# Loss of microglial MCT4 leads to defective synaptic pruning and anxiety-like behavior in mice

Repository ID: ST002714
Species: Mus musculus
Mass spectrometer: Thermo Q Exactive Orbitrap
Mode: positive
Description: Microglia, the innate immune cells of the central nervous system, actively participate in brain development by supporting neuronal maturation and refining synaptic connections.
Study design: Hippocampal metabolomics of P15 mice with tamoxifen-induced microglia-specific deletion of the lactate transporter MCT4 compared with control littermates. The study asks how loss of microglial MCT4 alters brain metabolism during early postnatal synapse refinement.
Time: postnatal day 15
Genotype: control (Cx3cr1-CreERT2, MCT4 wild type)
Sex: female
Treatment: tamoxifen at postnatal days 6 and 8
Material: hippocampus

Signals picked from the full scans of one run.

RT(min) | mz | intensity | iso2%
1.01 | 90.526 | 7.2e6 | -
1.01 | 81.521 | 1.6e6 | -
1.05 | 90.526 | 6.8e6 | -
1.07 | 81.521 | 1.9e6 | -
1.08 | 89.507 | 2.3e6 | -
1.11 | 81.521 | 1.9e6 | -
1.12 | 102.034 | 1.1e7 | -
1.12 | 89.507 | 2.3e6 | -
1.13 | 100.011 | 1.2e6 | -
1.13 | 90.526 | 8.0e6 | -
1.15 | 166.086 | 2.1e6 | -
1.15 | 120.081 | 2.0e6 | -
1.17 | 89.507 | 2.9e6 | -
1.17 | 98.512 | 1.3e7 | -
1.17 | 102.034 | 1.1e7 | -
1.17 | 81.521 | 2.0e6 | -
1.18 | 83.060 | 1.4e7 | -
1.18 | 110.020 | 1.9e7 | -
1.18 | 154.990 | 1.9e7 | -
1.18 | 102.034 | 1.2e7 | -
1.18 | 167.013 | 5.4e6 | -
1.18 | 125.986 | 3.5e6 | -
1.18 | 89.507 | 3.2e6 | -
1.18 | 111.519 | 2.5e6 | -
1.18 | 111.039 | 2.1e6 | -
1.18 | 139.018 | 1.9e6 | -
1.18 | 97.991 | 1.5e6 | -
1.18 | 143.040 | 1.5e6 | 7
1.18 | 122.547 | 1.1e6 | -
1.18 | 102.536 | 1.1e6 | -
1.18 | 158.003 | 1.0e6 | -
1.19 | 83.060 | 1.4e7 | -
1.20 | 89.507 | 2.6e6 | -
1.21 | 90.526 | 7.5e6 | -
1.21 | 83.060 | 1.3e7 | -
1.22 | 199.988 | 1.3e6 | -
1.22 | 128.951 | 8.8e5 | -
1.23 | 89.507 | 2.7e6 | -
1.23 | 171.993 | 9.7e5 | -
1.23 | 271.916 | 5.7e5 | -
1.28 | 98.512 | 1.2e7 | -
1.30 | 83.060 | 1.1e7 | -
1.36 | 90.526 | 7.9e6 | -
1.36 | 141.959 | 5.2e6 | -
1.36 | 81.521 | 1.5e6 | -
1.37 | 113.964 | 1.2e7 | -
1.37 | 102.034 | 8.1e6 | -
1.37 | 131.974 | 4.7e6 | 2
1.37 | 159.969 | 3.4e6 | -
1.37 | 143.997 | 2.1e6 | -
1.38 | 83.060 | 6.6e6 | -
1.40 | 79.018 | 1.9e6 | -
1.40 | 70.013 | 7.4e5 | -
1.40 | 98.512 | 1.3e7 | -
1.40 | 110.020 | 1.1e7 | -
1.40 | 90.526 | 7.5e6 | -
1.40 | 120.024 | 8.2e5 | -
1.41 | 99.531 | 2.3e6 | -
1.41 | 89.507 | 1.8e6 | -
1.42 | 88.023 | 7.5e5 | -
1.43 | 154.990 | 1.4e7 | -
1.43 | 113.964 | 1.2e7 | -
1.44 | 110.020 | 1.2e7 | -
1.44 | 81.521 | 1.5e6 | -
1.46 | 70.013 | 6.5e5 | -
1.49 | 102.034 | 8.6e6 | -
1.49 | 89.507 | 2.2e6 | -
1.53 | 98.512 | 1.5e7 | -
1.53 | 89.507 | 2.2e6 | -
1.55 | 113.964 | 1.3e7 | 2
1.55 | 83.060 | 1.2e7 | -
1.55 | 102.034 | 7.7e6 | -
1.55 | 131.974 | 4.7e6 | -
1.55 | 158.962 | 2.5e6 | -
1.55 | 81.521 | 1.4e6 | -
1.57 | 90.526 | 5.7e6 | -
1.57 | 97.515 | 9.1e5 | -
1.57 | 83.060 | 8.5e6 | -
1.57 | 89.507 | 2.5e6 | -
1.57 | 81.521 | 1.2e6 | -
1.59 | 98.512 | 1.4e7 | -
1.59 | 99.014 | 8.6e5 | -
1.59 | 186.956 | 7.7e5 | -
1.60 | 158.962 | 2.5e6 | -
1.60 | 89.507 | 2.4e6 | -
1.60 | 81.521 | 1.2e6 | -
1.61 | 83.060 | 1.1e7 | -
1.62 | 81.521 | 1.0e6 | -
1.62 | 111.968 | 6.8e5 | -
1.64 | 83.060 | 9.6e6 | -
1.64 | 220.118 | 6.5e5 | -
1.66 | 111.520 | 1.2e6 | -
1.67 | 194.118 | 2.9e6 | -
1.68 | 83.060 | 1.3e7 | -
1.68 | 90.526 | 4.5e6 | -
1.68 | 81.521 | 1.2e6 | -
1.69 | 89.507 | 3.6e6 | -
1.70 | 98.512 | 1.4e7 | -
1.71 | 102.034 | 9.8e6 | -
1.71 | 298.097 | 1.9e6 | -
1.71 | 239.149 | 1.2e6 | -
1.72 | 83.060 | 3.6e7 | -
1.72 | 188.071 | 9.9e6 | -
1.72 | 205.097 | 8.9e6 | -
1.72 | 153.139 | 2.9e6 | -
1.72 | 182.985 | 1.5e7 | -
1.72 | 102.034 | 1.4e7 | -
1.72 | 81.521 | 1.6e6 | -
1.72 | 300.202 | 1.3e6 | -
1.72 | 102.536 | 1.2e6 | -
1.72 | 150.128 | 9.8e5 | -
1.72 | 180.990 | 8.3e5 | -
1.72 | 283.175 | 6.6e5 | -
1.73 | 185.984 | 1.2e6 | -
1.73 | 83.060 | 3.8e7 | -
1.73 | 388.254 | 9.4e5 | -
1.73 | 137.988 | 8.4e5 | 92
1.73 | 140.986 | 8.2e5 | -
1.73 | 651.185 | 6.8e5 | -
1.73 | 650.985 | 6.2e5 | -
1.74 | 144.982 | 2.5e6 | -
1.74 | 157.989 | 1.8e6 | -
1.74 | 246.170 | 1.2e6 | -
1.74 | 155.991 | 6.7e5 | -
1.75 | 89.507 | 5.4e6 | -
1.76 | 130.159 | 8.5e5 | -
1.77 | 154.990 | 3.7e7 | 2
1.77 | 139.018 | 3.5e6 | -
1.77 | 152.995 | 2.4e6 | -
1.77 | 138.996 | 1.2e6 | -
1.77 | 146.981 | 1.1e6 | -
1.77 | 224.012 | 9.6e5 | 8
1.77 | 110.020 | 5.5e7 | 2
1.77 | 111.519 | 5.7e6 | -
1.77 | 110.522 | 4.6e6 | -
1.77 | 122.547 | 3.4e6 | -
1.77 | 109.023 | 3.3e6 | 71
1.77 | 69.045 | 1.1e6 | -
1.77 | 109.522 | 1.1e6 | -
1.78 | 83.060 | 9.6e7 | -
1.78 | 201.160 | 2.1e6 | -
1.80 | 111.519 | 5.1e6 | -
1.80 | 198.128 | 7.1e5 | -
1.80 | 204.105 | 7.1e5 | -
1.81 | 84.064 | 4.7e6 | -
1.81 | 321.131 | 9.9e5 | -
1.81 | 299.149 | 7.0e5 | -
1.81 | 154.990 | 2.9e7 | -
1.81 | 196.017 | 4.5e6 | -
1.81 | 199.015 | 9.5e5 | -
1.81 | 172.133 | 5.8e5 | -
1.81 | 194.115 | 5.7e5 | -
1.82 | 114.073 | 1.9e6 | -
1.82 | 69.045 | 1.1e6 | -
1.82 | 130.534 | 9.3e5 | -
1.83 | 83.060 | 1.1e8 | -
1.83 | 84.057 | 9.3e5 | -
1.83 | 105.042 | 7.8e5 | -
1.83 | 131.534 | 6.8e5 | -
1.86 | 111.039 | 6.2e5 | -
1.87 | 114.073 | 1.9e6 | -
1.90 | 183.078 | 2.8e6 | -
1.92 | 111.519 | 1.6e6 | -
1.92 | 83.060 | 1.0e8 | -
1.93 | 760.586 | 3.5e6 | 12
1.93 | 782.570 | 1.7e6 | 22
1.93 | 732.554 | 1.5e6 | -
1.93 | 810.601 | 9.3e5 | 18
1.93 | 758.570 | 6.6e5 | -
1.93 | 806.570 | 6.2e5 | -
1.97 | 84.064 | 1.7e6 | -
2.03 | 83.060 | 1.1e7 | -
2.14 | 144.982 | 6.0e5 | 44
2.15 | 83.060 | 2.2e6 | -
2.22 | 144.982 | 5.6e5 | -
2.25 | 83.060 | 2.2e6 | -
2.30 | 338.342 | 8.8e5 | 3
2.37 | 83.060 | 1.9e6 | -
2.39 | 144.982 | 6.9e5 | -
2.40 | 83.060 | 2.5e6 | -
2.47 | 83.060 | 2.1e6 | -
2.47 | 144.982 | 6.4e5 | -
2.54 | 83.060 | 2.1e6 | -
2.62 | 144.982 | 8.0e5 | -
2.67 | 83.060 | 2.4e6 | -
2.78 | 83.060 | 2.1e6 | -
2.81 | 760.586 | 8.4e5 | 13
2.82 | 282.279 | 3.6e6 | 2
2.84 | 83.060 | 2.0e6 | -
2.96 | 83.060 | 2.3e6 | -
2.99 | 144.982 | 1.8e6 | 44
3.10 | 83.060 | 2.2e6 | -
3.10 | 144.982 | 1.3e6 | -
3.10 | 146.981 | 5.6e5 | -
3.19 | 105.042 | 5.9e5 | -
3.22 | 105.042 | 8.1e5 | -
3.26 | 83.060 | 1.4e6 | -
3.29 | 105.042 | 9.2e5 | -
3.32 | 146.981 | 6.8e5 | -
3.35 | 144.982 | 2.2e6 | -
3.35 | 146.981 | 1.0e6 | -
3.44 | 83.060 | 1.4e6 | -
3.44 | 146.980 | 1.3e6 | -
3.49 | 144.982 | 3.3e6 | -
3.49 | 146.980 | 1.5e6 | -
3.52 | 144.982 | 2.9e6 | -
3.61 | 83.060 | 1.2e6 | -
3.62 | 105.042 | 8.4e5 | -
3.64 | 146.981 | 9.3e5 | -
3.68 | 146.981 | 7.6e5 | -
3.74 | 83.060 | 1.6e6 | -
3.77 | 83.060 | 5.0e6 | -
3.77 | 216.923 | 1.2e6 | -
3.77 | 80.948 | 7.0e5 | -
3.78 | 153.139 | 1.7e7 | -
3.78 | 226.951 | 1.2e7 | -
3.78 | 105.042 | 1.0e7 | -
3.78 | 90.977 | 8.5e6 | -
3.78 | 150.128 | 4.5e6 | -
3.78 | 122.097 | 3.4e6 | -
3.78 | 362.926 | 2.6e6 | -
3.78 | 199.004 | 2.6e6 | -
3.78 | 430.914 | 2.2e6 | -
3.78 | 171.993 | 2.1e6 | -
3.78 | 760.586 | 2.1e6 | 13
3.78 | 294.939 | 1.9e6 | -
3.78 | 113.071 | 1.8e6 | -
3.78 | 782.569 | 1.4e6 | 17
3.78 | 372.882 | 1.3e6 | -
3.78 | 136.112 | 1.3e6 | -
3.78 | 132.003 | 9.8e5 | -
3.78 | 173.991 | 8.9e5 | -
3.78 | 194.118 | 7.3e5 | -
3.78 | 732.554 | 6.8e5 | -
3.78 | 176.144 | 6.2e5 | -
3.78 | 81.045 | 6.0e5 | -
3.79 | 69.045 | 7.0e6 | -
3.79 | 304.894 | 2.8e6 | -
3.79 | 247.167 | 2.5e6 | -
3.79 | 124.087 | 2.2e6 | -
3.79 | 101.071 | 1.9e6 | -
3.79 | 209.946 | 1.8e6 | -
3.79 | 355.876 | 1.6e6 | -
3.79 | 74.097 | 1.4e6 | -
3.79 | 236.907 | 1.1e6 | -
3.79 | 102.128 | 9.9e5 | -
3.79 | 104.107 | 8.3e5 | -
3.79 | 382.837 | 7.2e5 | -
3.79 | 86.097 | 5.9e5 | -
3.79 | 74.060 | 5.9e5 | -
3.79 | 137.999 | 1.8e6 | -
3.79 | 195.020 | 1.6e6 | -
3.79 | 204.020 | 1.1e6 | -
3.79 | 130.035 | 1.0e6 | -
3.79 | 223.015 | 7.1e5 | -
3.79 | 358.874 | 6.4e5 | -
3.80 | 89.507 | 3.5e7 | -
3.80 | 185.983 | 3.3e7 | -
3.80 | 109.522 | 3.1e7 | -
3.80 | 140.986 | 2.4e7 | 1
3.80 | 205.017 | 2.3e7 | 11
3.80 | 208.015 | 1.1e7 | -
3.80 | 181.988 | 7.6e6 | 10
3.80 | 153.994 | 7.3e6 | -
3.80 | 163.991 | 5.5e6 | -
3.80 | 141.994 | 3.1e6 | -
3.80 | 327.918 | 3.1e6 | -
3.80 | 330.916 | 2.9e6 | -
3.80 | 89.008 | 2.6e6 | -
3.80 | 334.912 | 2.6e6 | -
3.80 | 128.951 | 2.6e6 | -
3.80 | 329.918 | 2.1e6 | -
3.80 | 290.887 | 2.0e6 | -
3.80 | 172.976 | 1.2e6 | -
3.80 | 166.989 | 1.2e6 | -
3.80 | 112.967 | 1.0e6 | -
3.80 | 98.014 | 9.6e5 | -
3.80 | 99.959 | 7.8e5 | -
3.80 | 286.892 | 7.2e5 | -
3.80 | 133.033 | 6.0e5 | -
3.80 | 111.519 | 1.5e8 | -
3.80 | 83.060 | 1.0e8 | -
3.80 | 111.020 | 3.4e7 | -
3.80 | 131.534 | 2.0e7 | -
3.80 | 157.989 | 1.3e7 | -
3.80 | 331.914 | 1.2e7 | 6
3.80 | 199.015 | 9.7e6 | -
3.80 | 132.531 | 7.6e6 | -
3.80 | 100.011 | 4.6e6 | -
3.80 | 227.010 | 4.4e6 | -
3.80 | 97.969 | 2.5e6 | -
3.80 | 186.981 | 2.4e6 | -
3.80 | 132.035 | 2.0e6 | -
3.80 | 113.017 | 1.9e6 | -
3.80 | 182.012 | 1.7e6 | -
3.80 | 132.032 | 1.4e6 | -
3.80 | 203.022 | 1.2e6 | -
3.80 | 209.013 | 1.2e6 | -
3.80 | 91.505 | 9.6e5 | -
3.80 | 228.007 | 9.0e5 | -
3.80 | 70.492 | 8.5e5 | -
3.80 | 116.962 | 8.2e5 | -
3.80 | 176.498 | 7.0e5 | -
3.80 | 82.022 | 6.2e5 | -
3.81 | 110.020 | 4.1e8 | 4
3.81 | 144.982 | 4.6e7 | 42
3.81 | 109.023 | 2.6e7 | 4
3.81 | 98.512 | 1.6e7 | -
3.81 | 130.534 | 1.4e7 | -
3.81 | 224.012 | 1.2e7 | 17
3.81 | 91.006 | 9.3e6 | -
3.81 | 181.015 | 7.0e6 | 35
3.81 | 141.959 | 6.3e6 | -
3.81 | 123.049 | 5.5e6 | -
3.81 | 94.045 | 3.6e6 | -
3.81 | 315.941 | 2.5e6 | -
3.81 | 90.507 | 2.4e6 | -
3.81 | 88.509 | 1.9e6 | -
3.81 | 103.955 | 1.4e6 | -
3.81 | 131.035 | 1.3e6 | -
3.81 | 111.984 | 1.2e6 | -
3.81 | 179.014 | 1.1e6 | -
3.81 | 133.530 | 9.3e5 | -
3.81 | 129.536 | 7.7e5 | -
3.81 | 105.954 | 7.2e5 | -
3.81 | 151.036 | 6.2e5 | -
3.81 | 77.999 | 5.8e5 | -
3.81 | 102.034 | 1.1e8 | -
3.81 | 182.985 | 9.1e7 | 7
3.81 | 122.547 | 5.2e7 | 2
3.81 | 89.507 | 3.9e7 | -
3.81 | 110.521 | 3.5e7 | 3
3.81 | 138.996 | 2.7e7 | 2
3.81 | 328.915 | 1.5e7 | -
3.81 | 139.988 | 1.4e7 | 39
3.81 | 81.521 | 1.3e7 | -
3.81 | 102.536 | 1.0e7 | -
3.81 | 312.943 | 6.7e6 | -
3.81 | 137.988 | 6.3e6 | 9
3.81 | 180.022 | 6.1e6 | 6
3.81 | 180.990 | 4.9e6 | -
3.81 | 169.977 | 3.4e6 | -
3.81 | 174.999 | 3.3e6 | -
3.81 | 287.888 | 3.0e6 | -
3.81 | 407.756 | 2.5e6 | -
3.81 | 271.916 | 2.5e6 | -
3.81 | 68.993 | 2.4e6 | -
3.81 | 90.008 | 2.2e6 | -
3.81 | 326.920 | 1.9e6 | -
3.81 | 137.000 | 1.2e6 | -
3.81 | 418.748 | 1.0e6 | -
3.81 | 154.486 | 9.9e5 | -
3.81 | 123.046 | 9.3e5 | -
3.81 | 458.873 | 8.6e5 | 22
3.81 | 103.032 | 8.4e5 | -
3.81 | 143.981 | 7.1e5 | -
3.81 | 393.740 | 6.9e5 | -
3.81 | 222.016 | 6.9e5 | -
3.81 | 90.007 | 6.9e5 | -
3.81 | 171.006 | 5.9e5 | -
3.82 | 97.969 | 2.4e6 | -
3.82 | 83.060 | 1.5e8 | -
3.82 | 196.017 | 2.8e7 | -
3.82 | 111.039 | 1.1e7 | -
3.82 | 208.039 | 7.9e6 | -
3.82 | 155.991 | 2.7e6 | -
3.82 | 194.022 | 1.5e6 | -
3.82 | 111.968 | 8.9e5 | -
3.82 | 96.961 | 7.0e5 | -
3.83 | 154.990 | 1.6e8 | 3
3.83 | 167.013 | 3.7e7 | -
3.83 | 139.018 | 3.4e7 | -
3.83 | 113.964 | 1.7e7 | 3
3.83 | 152.995 | 9.4e6 | 4
3.83 | 97.991 | 8.1e6 | -
3.83 | 104.030 | 2.5e6 | -
3.83 | 102.533 | 1.9e6 | -
3.83 | 318.887 | 1.5e6 | 35
3.83 | 157.006 | 1.1e6 | -
3.83 | 399.770 | 1.1e6 | -
3.83 | 200.996 | 9.8e5 | -
3.83 | 155.987 | 9.1e5 | -
3.83 | 91.505 | 9.0e5 | -
3.83 | 123.040 | 8.5e5 | -
3.83 | 103.033 | 8.2e5 | -
3.83 | 119.025 | 7.9e5 | -
3.83 | 143.011 | 7.7e5 | -
3.83 | 185.023 | 6.8e5 | -
3.83 | 302.914 | 6.6e5 | -
3.83 | 149.988 | 6.7e5 | -
3.84 | 216.981 | 1.4e6 | -
3.84 | 190.979 | 5.9e5 | -
3.84 | 84.064 | 7.0e6 | -
3.84 | 97.991 | 6.6e6 | -
3.84 | 213.983 | 6.3e6 | 28
3.84 | 172.957 | 5.7e6 | 28
3.84 | 180.045 | 5.6e6 | -
3.84 | 90.526 | 4.7e6 | -
3.84 | 158.986 | 2.0e6 | -
3.84 | 167.999 | 2.0e6 | -
